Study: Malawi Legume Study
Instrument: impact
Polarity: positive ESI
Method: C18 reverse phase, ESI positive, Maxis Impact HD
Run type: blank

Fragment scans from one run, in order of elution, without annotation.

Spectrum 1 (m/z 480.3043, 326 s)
m/z: 81.0655 83.0867 95.0735 95.0871 97.1041 109.0991 110.9461 126.1399 130.0986 142.1322 165.0688 172.9510 181.0643 198.0577 215.0643 306.8945 308.2898 327.0269 337.2737 339.2231 339.2898 340.2911 341.2907 355.9429 376.0024 380.7447 395.0324 412.0520 423.1769 425.4291 427.9823 431.1823 441.1529 458.9009 477.7475 478.7818
relative abundance: 7 9 8 8 7 7 14 6 8 7 7 5 7 10 6 6 17 6 26 10 100 51 8 6 7 6 8 5 9 8 8 7 7 6 7 7

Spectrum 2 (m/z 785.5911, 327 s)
m/z: 105.0718 124.9939 146.9814 184.0283 184.0736 185.0744 195.0203 214.0773 247.0592 253.1326 276.0504 280.0167 361.0365 382.2838 393.1187 428.1763 444.9679 445.1377 468.0196 471.8822 474.0618 505.2262 577.5231 599.5172 601.3483 609.0186 611.0310 619.9854 665.1843 704.1097 724.4872 782.5854 783.4197 783.4977 783.5565 785.5900
relative abundance: 3 3 6 3 100 13 3 3 2 3 3 3 2 4 3 2 4 3 4 3 3 3 3 4 3 3 3 3 3 3 5 5 3 6 5 6

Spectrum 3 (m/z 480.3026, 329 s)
m/z: 93.0718 97.1045 102.0594 111.1210 115.0791 121.1045 125.1011 125.9926 165.1587 212.8539 265.2208 269.1010 275.3413 300.9619 321.1589 328.9265 332.0326 337.2752 339.2512 339.2910 340.2919 362.1534 400.2814 407.0453 411.0176 423.7135 433.1366 436.2634 437.1843 447.0683 451.7423 452.5174 460.7440 461.0479 473.0593 480.3084
relative abundance: 4 6 6 4 5 7 5 4 4 4 6 3 9 3 3 6 4 19 8 100 18 3 6 3 4 4 3 4 3 3 5 3 8 5 4 12

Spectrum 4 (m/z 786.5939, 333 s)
m/z: 124.9992 168.0411 173.0695 180.8814 184.0725 185.0703 186.0696 214.0856 233.0627 312.0984 343.1759 343.2105 346.3436 435.9260 474.7545 488.2027 568.0192 577.5104 596.6803 602.4679 628.9417 648.9615 694.2341 696.4066 697.0085 701.5306 711.0547 711.4137 714.9222 737.6136 782.5651 783.5762 784.4370 784.5768 785.0717 786.6044
relative abundance: 3 2 2 2 100 2 2 3 1 2 1 2 2 2 4 2 1 2 2 2 2 2 2 3 1 1 1 2 2 2 5 4 2 15 2 18

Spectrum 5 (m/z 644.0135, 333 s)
m/z: 101.0613 174.8932 196.9443 204.9859 227.0664 274.9449 313.8732 323.2046 361.0471 369.0125 407.0486 419.2400 453.4278 514.8613 535.8825 546.0413 571.4105 573.9682 575.3064 584.2236 588.5721 597.4892 602.1615 603.0115 625.3599 640.5985 640.9968 641.5128 644.0132
relative abundance: 6 8 5 7 4 4 6 5 4 8 8 5 5 4 9 5 5 8 4 5 4 8 8 4 5 5 11 6 100

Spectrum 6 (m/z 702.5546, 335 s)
m/z: 107.0847 125.0011 137.1351 183.9841 184.0731 185.0738 186.0661 258.9498 260.0279 264.0805 266.2888 306.8620 308.2878 309.2921 311.2574 337.0626 339.2876 341.2984 349.2202 364.2582 365.2588 371.8176 391.7602 392.2470 407.1353 409.2572 422.8230 520.1400 548.9789 561.5208 562.5359 563.5187 644.0151 684.5341 700.3803 702.5577
relative abundance: 5 6 6 5 100 9 6 6 6 7 5 5 6 6 8 5 43 6 6 21 12 5 5 5 6 6 6 5 5 8 20 7 23 6 5 5

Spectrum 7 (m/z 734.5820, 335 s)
m/z: 124.9996 184.0728 185.0833 189.1071 195.0755 265.2712 267.1180 286.8100 327.0508 369.9581 376.2863 383.9857 401.1701 404.8019 409.0186 410.7736 419.2837 420.1348 423.2473 475.2056 506.8205 517.1899 523.7861 554.9838 564.9230 580.9794 581.5405 614.9463 622.0263 631.2172 631.6530 663.8851 668.7091 678.0576 686.4728 731.6029
relative abundance: 10 100 3 3 3 4 3 3 4 4 4 3 5 4 3 4 3 3 4 3 3 3 4 4 3 3 2 3 3 3 4 3 4 4 3 4

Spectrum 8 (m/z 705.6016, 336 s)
m/z: 83.0215 86.0961 88.1120 121.0997 163.0907 184.0732 190.1151 232.1436 258.0594 305.0289 309.2719 309.8554 311.2534 321.2057 339.2900 340.2916 343.2691 364.2628 365.2598 381.9899 390.2829 478.3198 482.4483 497.5249 518.0259 561.5176 562.5031 564.5505 567.6842 644.0082 645.0037 660.9678 700.9559 702.3036 702.5389 703.5425
relative abundance: 5 4 5 5 6 100 5 5 5 5 5 6 5 5 45 8 7 9 10 4 5 7 5 7 5 24 5 5 5 24 5 5 5 5 12 14

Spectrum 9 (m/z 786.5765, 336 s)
m/z: 86.0978 97.0795 136.1198 146.9802 152.0124 166.0589 184.0740 185.0756 185.1146 186.0827 205.0394 214.0555 216.1317 222.2599 287.0578 469.0557 479.7498 498.0667 503.2464 522.3556 523.4773 531.5223 541.8069 547.2093 558.4961 585.5320 598.4873 638.1749 698.9896 719.0530 738.9801 745.7520 780.6353 782.5614 783.5744 784.5758
relative abundance: 4 3 2 2 2 3 100 3 2 3 2 2 2 2 2 2 2 2 2 4 3 3 2 2 2 2 2 2 2 2 4 2 2 5 5 12

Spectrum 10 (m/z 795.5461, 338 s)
m/z: 106.9000 115.9621 170.0539 184.0729 214.0900 235.0889 260.1018 262.1129 266.9702 322.8585 343.1698 389.1810 401.2480 423.7860 443.9757 448.2559 478.9698 481.7120 487.1942 568.1771 570.2501 616.3342 627.6805 647.8143 651.5549 669.0439 724.8839 729.9428 730.9551 764.0215 777.2922 791.9639 792.8766 793.0782 793.5880 795.5438
relative abundance: 7 7 8 64 8 12 11 8 9 8 10 10 11 9 10 11 8 8 7 9 10 9 9 9 8 8 13 12 7 9 8 10 8 8 9 100

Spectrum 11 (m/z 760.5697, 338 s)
m/z: 86.0968 124.9998 184.0735 185.0765 186.0798 359.0705 758.5657
relative abundance: 2 5 100 3 1 1 1

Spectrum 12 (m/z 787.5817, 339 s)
m/z: 86.0950 109.9958 125.0001 126.0071 183.9877 184.0727 185.0770 186.0813 201.9579 214.0769 232.0570 321.1238 329.9587 349.2534 357.2336 393.0550 417.4140 457.5082 470.8002 479.3226 482.4485 506.3550 522.3685 593.8099 602.0176 606.5495 607.0119 612.9567 678.1639 694.0095 720.6159 749.0051 756.3707 783.5919 784.5836 785.5838
relative abundance: 2 2 9 1 1 100 5 5 1 2 2 2 1 1 1 2 2 2 2 2 2 2 2 1 2 1 1 2 2 2 2 2 1 1 5 5

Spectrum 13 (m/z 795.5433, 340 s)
m/z: 90.9799 159.0754 184.0739 185.0841 215.0797 272.9128 322.0928 331.2079 337.0150 389.9370 438.2874 439.1848 481.3037 495.0742 544.3218 558.0506 622.6467 634.3286 643.9940 653.5521 665.9184 684.9916 697.8705 698.6954 705.0400 729.1216 729.9453 750.6138 755.3788 771.9602 776.8036 791.4568 791.6262 792.5957 793.5503 795.5475
relative abundance: 1 2 17 2 2 2 2 1 2 2 2 2 2 2 3 2 2 2 2 2 2 2 2 2 2 2 3 2 2 3 3 2 3 3 3 100

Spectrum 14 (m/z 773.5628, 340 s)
m/z: 81.0350 99.0815 105.0713 115.0726 117.0716 117.0915 175.1315 176.9939 184.0746 185.0739 213.1632 219.9752 233.1718 291.2203 307.2948 339.2374 339.8900 349.2539 353.6844 358.9239 399.7726 400.2722 421.7892 427.2308 429.1140 589.2397 630.1751 642.9968 648.0078 677.3649 725.6447 746.0759 769.6065 770.6122 771.6036 773.5624
relative abundance: 8 7 7 12 14 36 38 7 100 9 9 11 16 16 8 12 8 11 8 9 13 7 8 7 8 9 11 8 7 7 8 11 16 23 8 21

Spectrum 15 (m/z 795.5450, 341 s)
m/z: 101.0678 124.9977 171.0604 172.0864 184.0746 185.0762 206.0612 214.0835 216.1812 247.0880 271.9961 339.2827 345.1124 502.8186 541.0168 542.1668 549.1251 566.3483 575.3334 578.9182 607.5547 643.1961 654.5314 683.9910 700.4094 706.4099 717.0461 719.6743 729.9355 729.9852 732.6370 745.9309 746.1869 792.5878 793.4907 795.5419
relative abundance: 3 2 2 2 9 2 2 2 2 2 2 3 2 1 1 1 1 2 1 2 1 2 2 2 3 2 1 2 4 2 2 2 1 4 2 100

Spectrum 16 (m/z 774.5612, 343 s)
m/z: 90.9773 101.0988 103.0525 117.0921 159.0664 159.0849 159.1107 175.1338 184.0750 185.0690 220.9346 233.1746 235.1776 243.9996 315.0262 337.2890 363.0007 369.1613 381.7652 382.2341 383.2328 387.2926 416.0602 454.2376 526.9818 532.2889 535.1160 550.9545 644.0131 653.8751 705.0406 731.5148 743.0202 755.9531 771.5964 772.6100
relative abundance: 6 7 6 18 7 6 7 14 100 6 6 17 12 5 6 9 7 9 7 6 8 8 5 6 7 8 8 5 8 7 7 6 6 8 9 8

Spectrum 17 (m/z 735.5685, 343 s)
m/z: 104.1071 125.0016 136.9210 184.0722 185.0786 186.0777 207.9527 248.8983 268.9146 305.0181 319.0573 321.0354 321.1326 380.1068 381.2769 410.9797 418.0571 463.7367 475.2080 487.3365 509.0508 516.9875 533.9244 553.0552 556.5221 558.2247 622.0306 664.5208 667.0454 687.0071 693.2711 728.8066 732.6073 733.6213 733.6802 735.5783
relative abundance: 2 2 3 100 4 3 2 5 3 3 2 2 3 2 3 3 3 3 2 2 2 2 2 2 3 3 2 2 2 3 3 3 3 3 3 30

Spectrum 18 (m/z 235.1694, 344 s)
m/z: 99.9863 166.9086 176.1163 179.1024 180.1080 203.1481 229.9985 235.1668
relative abundance: 10 7 9 6 10 8 6 100

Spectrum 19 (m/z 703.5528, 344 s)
m/z: 104.1052 121.0977 123.1172 136.9152 163.0183 184.0728 185.0761 186.0786 214.8795 231.0217 233.2217 261.9495 279.2637 298.8404 313.2717 339.2902 340.3008 361.2047 364.2580 404.0186 420.2727 451.1015 462.2684 462.3036 532.6147 537.0663 561.5245 562.5247 617.3210 627.2113 644.0140 644.7518 650.4453 683.8123 689.3375 699.5911
relative abundance: 6 5 5 5 5 100 25 6 5 7 5 7 12 5 7 72 5 6 28 5 5 5 7 16 5 6 26 10 7 7 25 5 6 7 5 8

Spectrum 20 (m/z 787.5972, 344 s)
m/z: 125.0004 175.1338 184.0120 184.0743 185.0773 193.0190 206.1198 209.0968 229.1554 240.9598 275.0122 338.0354 340.2296 352.1906 362.0225 375.6596 385.1168 504.3580 507.0961 525.4863 574.9810 603.4230 604.9343 618.7563 644.0279 665.8244 722.5121 728.7320 730.9867 742.4510 765.0938 765.4849 783.5550 783.6066 784.5910 785.5864
relative abundance: 7 1 2 100 6 1 2 2 1 1 1 1 1 1 2 2 1 2 1 1 2 1 2 1 1 1 1 1 1 1 1 1 2 1 4 3

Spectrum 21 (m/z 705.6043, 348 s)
m/z: 125.0001 125.1302 133.9673 137.1313 143.0154 149.1309 184.0741 185.0703 266.2871 279.2693 313.2765 339.2908 340.2921 361.1755 363.6817 364.2641 365.2688 396.9476 452.5098 453.4574 458.8652 462.2965 462.3197 543.5068 545.8755 561.5201 562.5251 563.5214 563.5640 597.0878 644.0018 645.0428 681.3906 688.0264 702.5417 703.5759
relative abundance: 7 3 3 3 3 6 100 5 3 6 5 41 7 3 4 9 4 3 3 4 3 4 5 3 4 9 3 4 5 3 17 3 3 4 7 7

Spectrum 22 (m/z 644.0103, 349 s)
m/z: 98.9845 140.9124 150.1314 177.0302 177.1116 206.9928 216.0155 235.0925 247.1141 249.1352 261.0983 281.0410 296.1268 329.1594 331.1994 359.0003 371.0316 374.0198 376.2224 392.2870 399.2482 428.7797 469.1871 474.9484 528.2082 541.0376 551.2790 561.3849 563.1133 572.4589 588.0538 603.0197 604.9951 640.9967 641.2812 644.0120
relative abundance: 7 9 9 9 10 7 8 5 5 5 7 5 9 5 6 5 9 9 7 6 5 11 9 6 8 5 6 9 7 7 5 9 7 19 9 100

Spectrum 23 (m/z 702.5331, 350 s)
m/z: 95.0852 149.1286 150.1373 151.9773 158.0856 169.1300 173.0087 184.0721 185.0829 211.0899 219.0375 245.9407 256.0046 279.2669 337.1103 337.2682 339.2905 340.2850 343.0692 364.2592 390.2791 451.5099 462.2931 463.3282 477.2222 522.9907 537.0363 559.5627 561.5244 563.5502 576.7403 625.8930 628.8396 644.0189 644.9810 702.5244
relative abundance: 5 4 6 5 5 4 5 100 6 5 5 5 5 7 5 7 52 9 4 25 4 7 8 5 4 5 5 6 11 9 5 5 4 29 5 16

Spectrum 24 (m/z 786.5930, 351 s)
m/z: 124.9988 146.9844 183.9665 184.0735 185.0460 185.0741 186.0766 214.0825 217.1227 280.9711 328.0161 386.7690 426.7417 458.7530 463.7464 477.1472 566.2679 569.0282 577.5211 578.5321 599.4905 600.5027 689.0594 723.4893 724.5147 740.4926 746.2098 782.5635 783.5694 783.6678 784.3269 784.4874 784.5813 786.6030
relative abundance: 7 2 2 100 1 6 1 2 2 1 1 1 1 1 1 2 1 1 1 1 2 3 1 2 2 1 1 2 5 1 1 1 11 23

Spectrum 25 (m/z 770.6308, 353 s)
m/z: 95.0879 97.0620 104.1079 125.0019 126.0028 184.0733 185.0736 201.1277 216.9840 229.1470 273.0412 296.1395 299.9474 322.0879 322.2072 330.2794 342.1722 393.1789 399.3324 422.0107 456.7398 462.6965 476.2566 563.3788 567.0374 576.5583 596.9133 622.9808 627.5330 628.5461 709.5035 713.4371 715.9573 726.7148 767.5268 768.5912
relative abundance: 4 4 7 5 4 100 4 4 3 4 4 5 4 3 4 4 5 4 7 4 4 4 4 4 4 4 3 3 7 5 5 4 4 5 4 14

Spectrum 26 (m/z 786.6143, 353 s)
m/z: 86.0989 93.0732 113.9631 124.9962 134.1058 146.9834 166.0662 184.0732 184.1393 185.0758 214.0851 247.0573 592.8297 600.5140 622.0397 684.0925 690.9592 723.4950 724.4986 782.5895 783.5626 784.5917
relative abundance: 1 1 1 5 1 4 2 100 1 5 2 1 1 2 1 1 1 1 2 3 2 10

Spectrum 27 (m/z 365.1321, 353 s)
m/z: 102.0566 168.0392 184.0776 195.0180 200.0263 218.0659 247.9330 249.8666 264.2659 299.9887 312.9928 321.1073 322.0663 327.1905 333.2577 337.2078 348.9932 355.0343 357.7959 360.2429 363.2096 365.1350
relative abundance: 6 5 15 4 5 5 5 4 6 4 6 6 5 5 8 5 4 5 5 4 5 100

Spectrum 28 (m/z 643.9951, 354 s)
m/z: 100.9508 149.0621 162.9735 210.2190 256.9409 259.1188 306.0479 317.0678 331.2142 344.2060 346.1931 357.2406 362.8422 363.0354 367.0468 420.0894 424.0750 424.8247 446.8311 456.2043 459.1811 471.9798 536.2142 561.1525 578.1500 578.5089 625.5029 634.3919 641.3090 641.5012
relative abundance: 41 46 37 44 39 100 30 39 52 37 37 31 46 33 35 57 46 31 31 31 50 33 46 41 43 54 44 37 54 33

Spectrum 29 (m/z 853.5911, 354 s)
m/z: 184.0735 184.9480 193.0440 222.9965 223.1259 262.9297 291.2237 336.0319 386.4736 427.7591 429.1554 452.9981 478.3291 482.6834 488.1870 498.2780 503.0669 517.8227 550.2103 554.0109 560.0053 564.2104 571.0390 574.9841 584.1379 647.8133 683.6580 747.3849 749.4919 754.8332 769.0329 782.5688 807.9919 822.1979 850.6113 853.5859
relative abundance: 5 5 4 4 5 4 5 3 6 4 5 5 5 4 4 6 4 4 4 3 5 5 4 4 6 6 4 4 4 4 6 4 4 5 3 100

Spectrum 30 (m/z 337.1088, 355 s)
m/z: 80.9483 114.9977 133.0676 140.9884 163.8133 212.0902 255.1212 267.8907 306.8857 311.1848 313.0808 329.8018 334.2219 335.1854 335.2608 337.1042
relative abundance: 3 2 2 2 4 4 2 3 2 2 4 2 3 3 2 100

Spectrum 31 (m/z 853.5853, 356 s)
m/z: 138.0560 184.0772 202.9626 229.1602 253.0476 267.0064 277.0404 316.8600 368.1234 393.9553 431.1112 446.2660 472.1663 488.6997 495.0039 504.6906 548.4329 549.4769 629.7587 654.1156 659.0070 738.3616 738.9127 774.6558 783.5820 789.2313 800.2928 802.4238 812.1679 814.5221 814.9272 816.3986 849.6276 850.4950 851.0743 853.5866
relative abundance: 3 3 6 2 2 2 2 2 4 2 3 3 2 3 2 3 3 2 3 3 3 3 3 3 3 2 2 2 3 5 3 3 5 3 3 100

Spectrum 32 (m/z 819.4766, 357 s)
m/z: 87.1000 104.0734 125.0044 146.9854 147.9852 158.9036 184.0726 189.0726 321.1449 322.1559 326.1702 346.0189 372.1310 381.2841 386.3882 400.7142 420.2716 421.1902 421.2337 422.2380 443.0058 568.1797 603.3134 612.9999 614.2785 623.9785 739.4609 743.5207 793.5409 794.3652 799.7540 815.6879 815.9401 816.4965 816.5939 816.7072
relative abundance: 7 6 6 11 6 6 39 6 15 8 9 7 9 8 9 7 6 16 100 20 7 6 7 6 6 7 6 6 6 6 6 8 7 7 8 6

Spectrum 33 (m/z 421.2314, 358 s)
m/z: 113.1310 125.0031 137.1339 146.9839 184.0713 203.0399 221.0565 231.0819 249.9117 271.0407 290.9311 293.1184 296.1445 311.9452 313.2110 321.0842 321.1433 321.7889 322.0770 331.2180 335.1412 335.1817 337.1373 339.2223 340.2186 355.2192 357.2120 358.2232 372.2654 377.0187 380.0179 390.9113 400.2863 408.7757 411.7267 421.2344
relative abundance: 3 3 5 12 5 4 6 2 2 2 3 2 2 2 4 2 14 2 2 2 3 4 2 9 3 3 5 2 3 2 3 4 4 2 3 100

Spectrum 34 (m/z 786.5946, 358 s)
m/z: 124.9996 184.0736 185.0149 185.0784 186.0782 214.0840 237.0003 275.3210 396.2641 599.4987 782.5728 783.5720 783.6224 784.5801 786.5976
relative abundance: 3 100 1 8 1 3 1 1 1 2 4 4 2 4 28

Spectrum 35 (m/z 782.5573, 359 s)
m/z: 86.0989 121.1092 135.1221 146.9799 177.0196 184.0735 185.0746 189.1662 196.9498 243.0047 331.2060 361.2636 387.2915 399.1751 416.3205 418.3151 437.7852 443.3539 449.0114 468.2436 472.8028 479.2860 504.3276 524.3627 577.4979 599.9952 601.5191 607.5844 638.5581 650.1500 676.3513 723.4994 742.9653 778.5682 780.4194 782.5684
relative abundance: 4 2 2 2 1 100 11 1 1 1 1 1 1 2 2 2 1 1 1 2 1 1 1 2 1 1 1 1 1 1 2 3 1 2 1 17

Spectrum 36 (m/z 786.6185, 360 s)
m/z: 86.0996 125.0033 146.9874 184.0313 184.0733 185.0778 186.0760 364.7903 421.7686 478.3463 577.5530 601.5031 782.5535 783.5679 784.5913 785.0137
relative abundance: 2 3 2 2 100 5 1 1 1 1 1 1 3 3 15 1

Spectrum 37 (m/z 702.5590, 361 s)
m/z: 86.1000 97.0650 104.1075 111.1182 125.0026 125.1380 131.0487 149.1377 184.0732 185.0628 206.9057 241.2108 266.2856 267.9449 285.1568 313.2768 337.2726 338.0795 339.2451 339.2915 340.2929 358.2558 364.2620 462.2898 559.4961 561.0114 561.5147 562.5142 563.5458 564.5465 623.3500 644.0101 665.0436 667.4846 699.4257 700.7704
relative abundance: 7 5 3 4 8 4 3 4 100 3 4 3 4 3 4 6 4 6 4 66 14 4 23 4 5 4 9 5 11 4 6 22 4 4 4 4

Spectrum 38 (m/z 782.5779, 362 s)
m/z: 145.0626 146.9800 154.9399 165.0687 183.9649 184.0374 184.0734 185.0732 241.1319 271.1588 291.9811 306.9608 362.2957 387.2979 435.2407 453.2480 473.2106 478.3507 575.5411 577.5320 578.5212 599.4871 600.5142 613.3304 622.0225 637.5368 638.5480 698.5733 721.4809 721.5311 723.4962 736.0190 750.1091 779.1248 779.5816 780.5889
relative abundance: 2 2 2 2 2 5 100 6 2 2 2 2 1 2 1 1 2 2 2 2 2 2 2 1 2 2 2 1 2 2 5 2 1 1 2 3

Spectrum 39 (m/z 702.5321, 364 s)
m/z: 95.0874 111.1216 136.1259 137.1330 159.0126 177.1113 184.0161 184.0734 185.0757 262.2613 266.2849 279.2689 290.8919 311.1666 313.2693 337.2090 339.2856 340.2976 364.2563 419.2466 436.7272 448.3164 462.2858 463.3250 479.3342 509.2939 552.5062 561.5232 562.5303 563.5355 588.1794 609.3779 644.0085 676.9217 685.5386 687.0673
relative abundance: 9 4 3 4 3 3 3 100 8 3 5 5 4 3 3 3 39 7 14 3 3 3 6 4 3 3 3 7 8 7 3 4 11 3 3 3

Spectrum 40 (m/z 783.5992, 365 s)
m/z: 86.0978 121.0998 124.9992 125.1369 135.1214 146.9810 167.0755 184.0736 185.0785 239.2374 338.1261 358.2394 363.9553 389.2686 505.2890 577.5211 599.4987 613.3018 723.4976 724.4854 740.4877 777.3427 779.5739 780.5994
relative abundance: 2 1 4 1 1 5 1 100 7 1 1 1 1 1 1 2 2 1 1 2 2 1 1 1
